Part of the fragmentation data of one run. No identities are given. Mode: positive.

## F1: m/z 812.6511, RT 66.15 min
184.036	10%
197.107	3%
207.966	4%
341.417	2%
605.668	4%
627.621	100%
629.638	2%
671.816	3%
725.587	7%
752.674	7%
753.637	24%
754.637	5%
777.780	4%
794.144	3%
794.918	5%
795.720	22%

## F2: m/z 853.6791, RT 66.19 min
120.966	6%
124.999	3%
162.955	6%
164.008	11%
184.072	100%
185.076	11%
426.401	2%
670.602	6%
690.643	8%
712.627	13%
794.584	4%

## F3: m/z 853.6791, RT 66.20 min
183.961	9%
670.742	7%
711.733	6%
712.698	72%
713.573	3%
730.538	2%
793.692	5%
794.681	100%
795.877	4%
809.763	3%
810.693	24%
834.994	3%
835.812	11%
836.649	2%

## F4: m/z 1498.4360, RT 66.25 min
601.664	13%
602.695	11%
623.651	9%
855.649	8%
857.623	6%
873.650	30%
875.493	22%
876.121	7%
877.515	10%
878.660	9%
879.579	46%
880.834	14%
881.735	19%
895.451	10%
897.501	100%
898.580	21%
899.561	27%
900.544	6%
1214.740	8%
1375.088	9%
1404.255	8%
1480.447	16%

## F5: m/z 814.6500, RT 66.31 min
184.003	100%
184.963	11%
629.583	10%
673.716	2%
754.653	7%
755.611	3%
756.585	7%
771.474	2%
795.757	11%
796.754	21%
797.731	4%

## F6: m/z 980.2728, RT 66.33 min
147.065	4%
149.044	78%
167.054	17%
207.030	4%
221.083	81%
225.042	56%
239.094	40%
266.997	6%
281.050	71%
285.008	36%
295.102	5%
299.060	100%
326.964	6%
341.016	62%
344.975	18%
355.068	90%
359.027	92%
400.982	12%
415.035	39%
418.993	7%
429.087	25%
475.001	6%

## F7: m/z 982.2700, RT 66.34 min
149.044	100%
167.055	24%
221.083	85%
225.042	58%
239.094	39%
281.049	64%
282.050	21%
283.047	20%
285.008	38%
299.060	90%
300.061	35%
301.058	22%
341.016	55%
342.017	19%
343.015	19%
355.068	58%
356.069	36%
357.066	32%
359.027	78%
360.027	30%
361.025	31%
415.035	29%

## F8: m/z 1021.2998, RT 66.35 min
447.275	18%
613.627	27%
641.828	19%
693.718	22%
748.229	18%
774.503	23%
837.800	40%
838.885	48%
839.901	39%
859.368	21%
868.008	20%
902.676	23%
923.967	19%
933.979	40%
957.996	22%
960.992	23%
962.815	22%
963.994	19%
975.479	27%
1003.051	96%
1003.868	100%
1004.546	18%

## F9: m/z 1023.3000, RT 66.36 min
281.204	10%
437.395	13%
490.947	13%
659.727	11%
729.687	11%
756.466	11%
789.117	14%
807.722	10%
836.644	14%
837.748	17%
879.796	12%
894.528	13%
934.406	14%
936.075	9%
953.183	11%
962.014	31%
962.895	12%
964.804	21%
978.038	17%
1005.107	100%
1005.894	85%
1006.776	10%

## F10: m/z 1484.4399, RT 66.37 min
722.396	35%
768.629	22%
801.949	68%
852.602	56%
857.715	43%
873.488	45%
883.501	49%
891.542	60%
953.519	27%
1094.184	43%
1265.818	26%
1324.664	40%
1327.317	33%
1352.021	100%
1368.355	20%
1372.372	26%
1383.277	58%
1399.679	29%
1410.490	33%
1424.310	78%
1428.155	53%
1467.615	31%

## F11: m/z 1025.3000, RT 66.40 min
267.928	21%
324.900	19%
443.121	22%
529.425	23%
686.649	36%
711.928	64%
837.875	100%
838.646	36%
863.700	64%
867.030	25%
878.853	19%
889.904	22%
936.647	27%
938.254	42%
964.881	58%
965.959	49%
979.144	22%
982.035	49%
989.496	29%
995.809	33%
1007.185	27%
1008.042	41%

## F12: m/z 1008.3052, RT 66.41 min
281.153	29%
355.164	33%
429.256	98%
503.260	32%
634.530	17%
645.620	14%
710.505	19%
822.937	22%
837.738	21%
846.690	15%
849.633	25%
866.882	15%
888.827	13%
906.056	15%
922.768	25%
933.969	15%
945.155	17%
948.184	56%
948.910	14%
965.041	18%
990.102	100%
990.927	52%

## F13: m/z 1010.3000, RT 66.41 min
281.101	17%
430.197	20%
431.078	27%
473.257	17%
618.308	14%
627.673	37%
678.438	15%
747.854	15%
838.915	19%
847.772	26%
851.096	14%
864.134	34%
867.402	36%
892.107	18%
936.085	42%
948.047	40%
951.978	38%
964.278	21%
965.337	35%
981.198	12%
992.323	100%
993.225	45%

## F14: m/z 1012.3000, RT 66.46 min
281.032	15%
335.250	10%
427.279	11%
505.204	18%
604.608	12%
619.780	8%
634.093	11%
791.527	10%
900.613	11%
913.772	13%
923.980	22%
924.939	9%
938.113	13%
950.210	34%
952.017	38%
952.900	28%
955.005	17%
955.785	10%
977.046	8%
980.851	16%
993.953	100%
995.146	31%

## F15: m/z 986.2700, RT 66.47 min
281.006	43%
281.999	35%
282.993	76%
283.997	41%
285.017	26%
343.019	33%
344.005	22%
357.120	52%
358.057	22%
359.036	24%
429.100	33%
430.096	34%
431.074	100%
432.093	70%
433.096	77%
434.034	34%
504.094	24%
505.132	63%
506.089	62%
507.097	71%
508.114	24%
969.159	38%

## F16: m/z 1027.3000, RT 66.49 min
357.170	12%
415.100	18%
558.682	15%
757.710	17%
811.975	13%
837.793	14%
838.872	29%
839.953	17%
853.772	13%
881.683	17%
925.035	16%
927.855	17%
940.116	19%
951.913	15%
967.062	19%
967.824	17%
969.030	38%
978.400	13%
993.095	20%
997.693	18%
1009.145	76%
1010.107	100%

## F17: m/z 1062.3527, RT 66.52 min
433.721	15%
548.585	15%
567.355	12%
627.644	34%
643.786	22%
655.563	26%
809.805	17%
837.854	23%
838.795	18%
884.110	14%
896.033	12%
902.119	23%
908.614	15%
922.868	17%
946.788	12%
957.760	16%
966.077	14%
989.824	16%
1004.082	24%
1005.971	18%
1045.151	27%
1045.901	100%

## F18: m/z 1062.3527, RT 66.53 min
268.967	23%
496.357	22%
647.626	19%
654.523	17%
737.871	19%
759.796	17%
822.353	18%
837.856	46%
838.764	32%
845.819	22%
848.914	19%
867.960	18%
881.401	29%
907.988	20%
940.893	29%
968.207	21%
975.136	22%
981.079	21%
1003.828	30%
1005.999	31%
1044.081	100%
1044.917	81%

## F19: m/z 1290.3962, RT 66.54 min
589.545	28%
680.390	30%
687.226	40%
784.663	33%
807.414	33%
838.654	60%
853.933	49%
915.149	31%
954.938	28%
1000.899	28%
1015.099	28%
1086.382	35%
1109.566	43%
1141.952	34%
1201.321	50%
1228.332	40%
1229.606	54%
1231.099	83%
1243.268	51%
1255.828	31%
1273.065	100%
1274.277	46%

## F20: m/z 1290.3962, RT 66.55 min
598.427	32%
899.040	51%
936.194	25%
939.204	26%
954.249	27%
985.995	26%
1003.980	30%
1005.921	24%
1012.373	59%
1033.823	27%
1048.580	47%
1054.825	33%
1069.001	29%
1094.746	49%
1139.838	26%
1174.572	71%
1191.854	44%
1193.055	34%
1230.243	83%
1258.269	32%
1272.409	100%
1273.329	74%

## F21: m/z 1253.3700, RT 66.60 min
980.353	2%
982.359	3%
1203.754	31%
1204.413	100%
1253.380	39%

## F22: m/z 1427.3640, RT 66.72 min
577.651	39%
833.661	8%
851.530	100%
1296.379	4%
1302.711	12%

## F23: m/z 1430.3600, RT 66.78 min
541.767	9%
577.444	19%
579.716	4%
851.488	16%
852.656	100%
853.460	37%
854.264	11%
945.793	4%
974.025	15%
1022.135	7%
1090.142	21%
1258.092	6%
1382.673	8%
1412.275	27%

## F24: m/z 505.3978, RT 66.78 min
221.118	9%
235.116	5%
281.073	31%
282.101	13%
283.114	39%
283.878	6%
342.295	6%
343.139	10%
417.019	32%
429.309	7%
431.373	5%
442.324	6%
445.437	18%
446.876	5%
447.491	5%
459.398	13%
460.362	24%
463.258	7%
469.455	7%
487.434	100%
488.411	20%
497.176	7%

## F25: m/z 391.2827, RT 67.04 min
113.068	30%
148.948	94%
166.968	23%
261.043	20%
279.080	100%
279.936	2%
373.263	8%

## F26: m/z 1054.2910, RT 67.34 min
147.064	3%
149.044	63%
167.054	14%
207.031	3%
221.083	69%
225.042	50%
239.094	33%
266.997	6%
281.050	55%
285.008	35%
295.101	4%
299.060	74%
326.964	4%
341.016	37%
344.975	16%
355.068	100%
359.027	54%
400.983	13%
415.035	29%
418.993	7%
429.088	9%
475.001	4%

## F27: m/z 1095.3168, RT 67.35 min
479.543	14%
585.621	10%
815.714	7%
837.672	10%
838.887	21%
893.934	8%
905.962	11%
955.995	11%
977.968	12%
981.460	9%
991.806	8%
1003.399	10%
1009.701	8%
1033.325	8%
1035.262	26%
1036.043	13%
1038.112	10%
1049.069	8%
1059.065	18%
1061.683	8%
1077.106	100%
1078.125	73%

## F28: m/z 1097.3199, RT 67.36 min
435.483	10%
437.354	14%
707.444	13%
712.942	10%
748.704	9%
778.565	12%
815.770	11%
816.743	11%
845.793	12%
877.615	12%
925.684	18%
952.284	9%
1010.125	17%
1034.969	15%
1037.246	26%
1038.045	15%
1051.195	9%
1062.194	13%
1063.020	11%
1067.552	23%
1079.047	100%
1080.114	16%

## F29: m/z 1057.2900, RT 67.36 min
149.044	100%
167.055	20%
221.083	70%
222.083	22%
225.042	63%
226.042	19%
239.094	35%
281.050	50%
282.050	27%
285.009	50%
286.009	29%
287.006	20%
299.061	62%
300.061	36%
301.058	25%
341.017	24%
344.974	19%
355.068	28%
356.069	22%
359.027	36%
360.028	24%
361.024	22%

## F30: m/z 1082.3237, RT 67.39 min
281.020	20%
341.045	12%
355.082	25%
429.180	31%
503.164	32%
506.465	14%
812.668	14%
835.642	13%
937.963	14%
940.783	12%
994.083	15%
1006.889	13%
1020.087	22%
1022.021	64%
1023.058	24%
1023.991	13%
1034.127	20%
1037.277	12%
1046.318	19%
1049.877	16%
1063.936	100%
1064.994	54%

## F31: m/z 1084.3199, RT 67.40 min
253.086	34%
266.875	26%
281.090	33%
429.258	50%
579.358	30%
631.690	32%
751.622	33%
832.577	30%
837.919	42%
883.150	29%
884.040	31%
916.854	55%
925.896	29%
938.125	48%
982.961	28%
1001.843	39%
1024.149	65%
1031.094	63%
1039.324	54%
1049.021	65%
1066.135	100%
1067.204	78%

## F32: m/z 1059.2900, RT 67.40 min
149.044	100%
151.041	32%
221.083	84%
222.083	34%
223.080	39%
225.042	60%
239.094	35%
281.050	44%
282.050	30%
283.047	34%
285.008	34%
299.060	66%
300.061	42%
301.058	56%
343.015	29%
355.068	57%
356.069	60%
357.066	77%
358.067	44%
359.030	34%
360.028	28%
361.024	47%

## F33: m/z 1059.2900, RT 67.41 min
266.940	16%
280.992	46%
281.984	30%
282.978	41%
284.017	18%
340.955	15%
342.947	18%
355.019	70%
356.047	78%
357.028	100%
358.012	60%
359.018	28%
429.077	22%
430.068	23%
431.062	49%
432.050	40%
433.076	18%
504.135	26%
505.083	34%
506.127	36%
507.150	22%
1042.104	21%

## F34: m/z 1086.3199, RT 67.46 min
505.204	18%
509.682	15%
546.856	19%
661.815	17%
725.197	17%
731.449	19%
799.853	26%
831.463	29%
833.816	16%
869.965	21%
871.887	22%
910.000	24%
932.793	17%
973.830	20%
974.794	16%
1007.048	18%
1023.990	21%
1033.180	20%
1050.170	26%
1056.707	14%
1068.107	100%
1069.147	20%

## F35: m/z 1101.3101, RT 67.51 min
341.070	16%
617.454	23%
624.537	22%
671.041	21%
756.911	30%
819.443	25%
854.946	17%
893.460	41%
917.728	17%
935.801	18%
942.651	25%
983.925	25%
987.352	21%
1002.485	18%
1008.107	25%
1019.806	46%
1041.011	36%
1052.444	35%
1056.248	16%
1064.925	23%
1083.279	100%
1084.891	22%

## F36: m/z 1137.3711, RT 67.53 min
370.290	11%
601.672	11%
755.773	11%
771.617	11%
837.804	13%
891.991	12%
898.870	9%
916.900	14%
954.786	11%
975.954	18%
979.949	21%
1021.140	10%
1053.947	15%
1064.053	9%
1077.046	13%
1078.022	26%
1079.099	20%
1080.142	20%
1094.094	17%
1107.686	13%
1120.147	100%
1121.104	64%

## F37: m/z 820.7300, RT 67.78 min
184.030	4%
519.543	10%
520.561	21%
521.547	25%
522.561	22%
523.563	17%
547.588	32%
548.575	100%
549.570	86%
550.676	3%
573.594	8%
574.588	25%
575.589	31%
576.630	16%
577.612	15%
602.621	7%
603.637	10%
784.822	3%
785.789	6%
802.003	2%
802.861	26%
803.832	53%

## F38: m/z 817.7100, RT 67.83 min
184.022	100%
185.037	16%
186.028	4%
798.779	9%
799.816	16%

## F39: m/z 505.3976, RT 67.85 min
125.092	5%
193.176	4%
217.236	5%
253.177	4%
281.018	25%
282.254	5%
283.107	27%
349.257	4%
403.455	6%
417.253	11%
418.368	5%
421.274	7%
429.466	4%
431.383	7%
443.455	5%
446.816	5%
447.427	10%
460.421	17%
469.427	11%
470.396	6%
487.453	100%
488.424	12%

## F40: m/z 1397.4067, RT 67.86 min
606.025	6%
721.739	5%
823.505	10%
1040.238	5%
1145.948	18%
1150.156	11%
1224.509	4%
1281.484	9%
1284.038	5%
1315.358	4%
1347.297	7%
1349.485	100%
1380.479	9%

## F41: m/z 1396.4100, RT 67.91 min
355.044	30%
505.104	19%
681.347	14%
776.717	10%
811.543	11%
821.606	23%
855.692	12%
873.679	11%
903.478	9%
1055.758	17%
1096.402	20%
1194.237	16%
1225.173	10%
1299.339	16%
1331.296	18%
1334.194	34%
1336.233	10%
1345.942	12%
1347.031	100%
1347.770	25%
1352.198	11%
1355.007	21%

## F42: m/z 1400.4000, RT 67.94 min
349.335	18%
496.289	28%
567.567	7%
577.827	20%
753.746	14%
831.166	15%
879.560	18%
979.182	20%
1003.854	19%
1012.433	26%
1246.135	12%
1252.197	36%
1312.331	26%
1340.425	30%
1350.691	100%
1351.530	30%
1374.313	59%

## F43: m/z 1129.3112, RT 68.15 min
149.044	97%
167.055	24%
221.083	100%
222.084	18%
225.042	86%
239.094	51%
281.050	55%
282.050	16%
285.009	50%
299.061	77%
300.061	17%
301.057	16%
341.017	46%
342.017	22%
343.014	16%
355.068	99%
356.068	29%
357.065	31%
359.027	72%
360.028	24%
361.026	27%
415.034	21%

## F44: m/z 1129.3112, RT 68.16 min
149.044	88%
167.055	23%
221.083	100%
222.083	20%
225.042	63%
239.094	54%
281.050	58%
282.051	16%
285.008	47%
286.008	13%
299.060	75%
300.061	22%
341.016	42%
342.016	21%
344.976	16%
355.068	100%
356.069	43%
359.027	87%
360.027	34%
415.034	22%
416.033	14%
429.087	18%

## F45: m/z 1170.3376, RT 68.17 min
295.282	15%
367.299	11%
490.349	9%
561.630	14%
563.396	21%
564.438	12%
618.476	10%
747.683	16%
778.647	18%
835.792	23%
838.783	10%
875.921	12%
926.914	26%
938.053	12%
955.095	24%
976.873	28%
986.798	21%
1076.090	9%
1086.221	9%
1107.225	27%
1152.151	100%
1153.261	24%

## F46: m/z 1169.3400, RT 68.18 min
558.497	17%
743.995	21%
806.545	29%
837.794	35%
839.211	19%
937.940	17%
983.022	18%
1064.969	29%
1081.220	37%
1091.264	20%
1095.050	26%
1108.298	28%
1109.956	36%
1110.825	21%
1124.332	26%
1126.143	28%
1137.287	18%
1150.154	30%
1151.158	83%
1152.099	75%
1152.867	17%
1169.346	100%

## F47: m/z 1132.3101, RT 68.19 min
149.044	100%
167.055	21%
221.084	91%
222.084	34%
223.080	33%
225.042	65%
226.042	21%
239.094	41%
281.050	47%
283.047	23%
285.009	33%
299.061	57%
300.062	28%
301.057	29%
341.016	32%
343.017	28%
355.069	59%
356.069	38%
357.066	66%
359.028	62%
360.029	31%
361.025	35%

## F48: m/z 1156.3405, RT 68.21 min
355.160	26%
429.200	23%
430.218	58%
504.238	21%
641.614	29%
797.723	26%
820.966	23%
822.880	20%
826.762	22%
837.633	20%
908.737	23%
924.654	33%
1060.006	28%
1071.494	37%
1083.110	21%
1096.131	42%
1099.744	22%
1111.588	26%
1121.695	58%
1127.746	32%
1138.816	100%
1140.089	25%

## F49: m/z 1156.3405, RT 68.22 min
341.146	24%
355.148	52%
429.217	53%
839.618	16%
887.812	23%
899.093	15%
982.038	16%
1003.953	17%
1025.698	32%
1065.401	20%
1090.196	18%
1093.506	16%
1096.231	35%
1097.047	19%
1103.339	18%
1109.991	35%
1111.492	26%
1120.880	87%
1124.069	24%
1137.155	20%
1138.200	100%
1139.069	30%

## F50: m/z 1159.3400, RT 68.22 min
281.274	70%
340.995	37%
356.120	54%
429.253	61%
563.594	43%
767.606	38%
837.864	53%
842.686	36%
989.947	43%
1000.128	34%
1015.422	41%
1019.128	44%
1035.082	40%
1076.263	35%
1084.319	51%
1095.960	34%
1099.391	68%
1100.223	39%
1124.022	56%
1140.625	100%
1141.319	98%
1142.426	59%

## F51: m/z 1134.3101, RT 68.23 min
149.044	100%
151.041	30%
221.083	72%
222.084	34%
223.080	50%
225.042	61%
227.038	36%
239.093	42%
281.050	36%
282.051	28%
283.047	43%
287.005	28%
299.060	46%
300.060	32%
301.058	45%
355.068	49%
356.069	43%
357.066	71%
358.067	35%
359.031	33%
360.029	32%
361.025	54%

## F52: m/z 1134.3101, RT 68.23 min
281.048	24%
282.024	20%
283.042	29%
341.013	23%
342.024	22%
343.023	37%
344.020	20%
355.102	50%
356.078	48%
357.075	90%
358.094	47%
359.071	36%
429.116	34%
430.095	50%
431.114	100%
432.099	68%
433.114	52%
434.113	18%
505.151	25%
506.152	21%
507.159	19%
1117.326	17%

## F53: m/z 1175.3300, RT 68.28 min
279.168	42%
413.275	78%
568.657	47%
614.500	56%
631.435	55%
693.589	41%
798.035	58%
808.976	43%
812.975	72%
817.431	40%
855.482	46%
913.130	51%
1018.129	49%
1047.194	42%
1058.155	77%
1112.320	100%
1116.069	91%
1126.490	43%
1130.344	37%
1145.624	45%
1156.749	44%
1157.392	88%

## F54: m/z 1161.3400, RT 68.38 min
506.390	19%
507.336	18%
636.966	16%
837.886	17%
848.808	25%
856.020	17%
932.953	15%
943.789	14%
962.739	17%
1074.256	14%
1082.064	17%
1087.645	14%
1098.042	27%
1101.314	21%
1103.889	17%
1108.212	16%
1114.985	15%
1118.290	21%
1125.456	21%
1126.273	37%
1143.247	100%
1144.184	81%

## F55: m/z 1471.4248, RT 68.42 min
599.548	9%
608.122	11%
683.255	3%
849.635	4%
853.399	4%
871.655	4%
873.506	40%
877.521	6%
887.744	2%
898.559	6%
899.499	2%
904.418	6%
1035.066	7%
1053.563	4%
1200.330	3%
1201.179	5%
1234.023	3%
1404.843	4%
1412.646	5%
1423.362	100%
1433.585	3%
1454.613	14%

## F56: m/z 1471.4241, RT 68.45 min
445.186	6%
828.281	2%
872.542	7%
898.214	10%
904.302	11%
1093.255	9%
1184.983	9%
1199.454	11%
1200.665	6%
1327.372	6%
1388.974	9%
1401.711	3%
1421.296	3%
1422.536	100%
1453.747	12%

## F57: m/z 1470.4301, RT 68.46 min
681.594	5%
877.722	19%
879.831	10%
886.500	13%
978.566	11%
1041.807	9%
1051.314	11%
1091.277	26%
1103.871	4%
1113.953	11%
1200.820	10%
1310.239	14%
1321.996	14%
1382.452	11%
1420.818	32%
1421.504	100%
1452.452	18%
1470.424	36%

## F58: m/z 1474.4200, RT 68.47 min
339.327	7%
599.719	20%
601.645	36%
616.346	9%
663.688	4%
726.718	8%
833.739	19%
855.797	6%
871.582	20%
873.597	66%
874.502	44%
875.641	38%
897.750	12%
906.490	19%
1060.285	16%
1201.426	6%
1374.224	11%
1412.621	6%
1414.525	5%
1424.595	18%
1425.554	100%

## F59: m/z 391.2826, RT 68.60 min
113.097	35%
148.994	100%
166.971	24%
233.180	3%
261.022	23%
279.140	97%
373.284	13%
374.135	3%

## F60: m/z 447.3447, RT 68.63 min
85.087	16%
99.067	14%
141.069	78%
148.907	5%
289.056	100%
307.143	29%

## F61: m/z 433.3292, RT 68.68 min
85.104	28%
127.078	52%
141.045	68%
148.959	18%
209.022	3%
211.003	3%
275.077	99%
289.071	100%
293.128	31%
307.143	24%
318.966	5%
320.909	32%
321.898	2%
322.926	25%
345.171	5%
370.284	3%
414.369	3%
415.326	19%
416.315	6%

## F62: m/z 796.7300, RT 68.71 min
495.495	12%
496.489	31%
497.488	27%
521.525	25%
522.537	77%
523.525	93%
524.547	51%
525.518	52%
526.313	2%
549.555	25%
550.557	82%
551.538	100%
552.561	6%
553.546	4%
577.572	4%
578.565	19%
579.576	28%
655.641	5%
778.766	5%
779.771	26%

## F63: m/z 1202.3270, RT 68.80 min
149.044	91%
167.055	24%
221.083	100%
222.085	17%
225.042	73%
226.042	12%
239.094	52%
281.050	66%
282.050	17%
285.008	44%
299.060	87%
300.061	20%
341.016	51%
342.017	17%
344.975	19%
355.068	79%
356.068	32%
359.027	74%
360.027	30%
400.982	15%
415.034	27%
416.035	12%

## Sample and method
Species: Mus musculus
Acquired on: LTQ Orbitrap Velos
Method: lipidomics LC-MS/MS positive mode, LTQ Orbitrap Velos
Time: 4 days
Material: lung
Study: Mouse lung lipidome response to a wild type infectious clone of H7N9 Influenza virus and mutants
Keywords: omics, lipidomics, H7N9
